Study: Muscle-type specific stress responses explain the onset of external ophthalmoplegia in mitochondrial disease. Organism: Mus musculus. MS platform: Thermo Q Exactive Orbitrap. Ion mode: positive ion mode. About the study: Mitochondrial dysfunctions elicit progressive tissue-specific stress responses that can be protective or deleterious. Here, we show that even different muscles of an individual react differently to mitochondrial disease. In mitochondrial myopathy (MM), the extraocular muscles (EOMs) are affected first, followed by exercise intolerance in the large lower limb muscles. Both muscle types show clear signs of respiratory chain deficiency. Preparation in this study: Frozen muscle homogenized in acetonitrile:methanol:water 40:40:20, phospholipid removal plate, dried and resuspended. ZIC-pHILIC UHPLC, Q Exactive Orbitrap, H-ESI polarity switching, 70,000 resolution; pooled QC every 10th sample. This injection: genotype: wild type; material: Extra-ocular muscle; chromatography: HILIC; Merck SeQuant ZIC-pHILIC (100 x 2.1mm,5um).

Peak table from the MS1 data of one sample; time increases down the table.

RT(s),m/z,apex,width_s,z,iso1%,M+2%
1168,114.066,1.4e6,8,-,-,-
1168,102.091,3.6e5,14,-,-,-
1170,118.083,1.2e5,7,-,-,-
1172,114.066,1.3e6,7,-,-,-
1176,139.018,1.4e6,8,-,-,-
1181,83.060,5.3e5,11,-,-,-
1182,139.123,3.9e5,6,-,-,-
1185,114.066,1.4e6,10,-,-,-
1186,136.022,5.2e5,61,-,-,-
1189,118.082,1.3e5,8,-,-,-
1189,74.094,1.2e5,20,-,-,-
1194,59.061,1.2e6,11,-,-,-
1194,82.014,1.5e5,332,-,-,-
1195,69.045,2.9e5,8,-,-,-
1197,83.060,4.9e5,19,-,-,-
1198,114.066,1.4e6,29,-,-,-
1198,104.071,1.4e6,30,-,-,-
1198,118.083,1.2e5,7,-,-,-
1200,139.123,3.7e5,11,-,-,-
1203,118.082,1.1e5,23,-,-,-
1210,194.085,2.1e6,333,-,-,-
1210,132.077,1.1e6,6,-,-,-
1210,214.090,1.0e6,235,-,-,-
1210,58.065,1.8e5,12,-,-,-
1210,198.001,1.3e5,153,-,-,-
1213,104.071,1.3e6,10,-,-,-
1213,83.060,4.8e5,17,-,-,-
1214,102.091,4.4e5,42,1,7,-
1216,212.106,1.1e5,64,-,-,-
1218,58.065,1.6e5,6,-,-,-
1220,74.095,2.0e5,5,-,-,-
1222,114.066,1.5e6,8,-,-,-
1223,104.071,1.5e6,8,-,-,-
1223,123.040,1.1e6,8,-,-,-
1223,102.091,4.8e5,10,-,-,-
1223,148.097,3.6e5,151,-,-,-
1223,118.082,1.2e5,19,-,-,-
1223,74.094,1.2e5,13,-,-,-
1226,97.991,8.2e5,192,-,-,-
1232,114.066,1.9e6,26,-,-,-
1232,104.071,1.8e6,19,-,-,-
1232,139.018,1.8e6,32,1,6,-
1232,123.040,1.3e6,26,-,-,-
1232,97.991,8.6e5,43,1,3,-
1232,83.060,6.5e5,12,-,-,-
1232,136.022,5.9e5,31,-,-,-
1232,143.040,5.0e5,219,1,5,-
1232,119.040,4.7e5,46,-,-,-
1232,139.123,4.3e5,18,-,-,-
1232,69.045,3.0e5,38,-,-,-
1232,58.065,1.7e5,18,-,-,-
1232,197.017,1.3e5,175,-,-,-
1233,284.197,4.3e5,289,-,-,-
1233,195.088,1.5e5,240,-,-,-
1233,214.099,1.1e5,159,-,-,-
1235,182.024,2.2e5,267,-,-,-
1235,201.030,1.1e5,128,-,-,-
1235,231.116,1.1e5,155,-,-,-
1236,124.041,1.6e5,80,-,-,-
1236,217.008,1.4e5,131,-,-,-
1243,112.087,1.1e6,14,-,-,-
1251,83.060,5.7e5,6,-,-,-
1251,139.123,3.6e5,17,-,-,-
1251,58.065,1.7e5,7,-,-,-
1253,139.018,1.5e6,7,-,-,-
1253,104.071,1.4e6,7,-,-,-
1253,181.031,1.1e5,254,1,20,-
1254,197.008,2.9e5,249,-,-,-
1254,212.986,1.7e5,248,-,-,-
1257,171.959,1.7e5,248,-,-,-
1259,155.982,1.2e5,231,-,-,-
1261,83.060,5.3e5,10,-,-,-
1263,112.087,9.7e5,6,-,-,-
1264,139.123,3.8e5,25,-,-,-
1268,69.045,3.6e5,91,-,-,-
1268,132.077,3.2e5,5,-,-,-
1269,346.032,1.9e5,21,-,-,-
1270,372.066,3.2e5,18,1,15,96
1270,251.000,2.9e5,19,-,-,-
1270,344.035,1.9e5,21,-,-,-
1270,98.984,1.6e5,8,-,-,-
1270,223.097,1.4e5,20,-,-,-
1272,327.008,2.5e6,20,1,10,95
1272,331.002,7.3e5,21,1,11,11
1272,252.997,1.8e5,20,-,-,-
1272,199.169,1.1e5,29,-,-,-
1272,163.075,1.1e5,24,-,-,-
1273,177.055,1.7e5,20,-,-,-
1274,288.253,2.5e5,21,1,15,-
1275,149.023,5.4e5,20,1,10,-
1275,391.284,4.4e5,18,1,24,-
1275,464.373,2.7e5,13,1,31,-
1275,436.342,1.9e5,14,1,28,-
1276,419.315,5.5e5,19,1,27,-
1276,279.159,3.9e5,20,-,-,-
1276,371.316,2.4e5,25,1,25,-
1276,115.123,2.1e5,26,-,-,-
1276,516.426,1.6e5,13,1,36,-
1279,327.078,1.5e5,16,-,-,-
1280,338.342,1.0e6,18,1,24,-
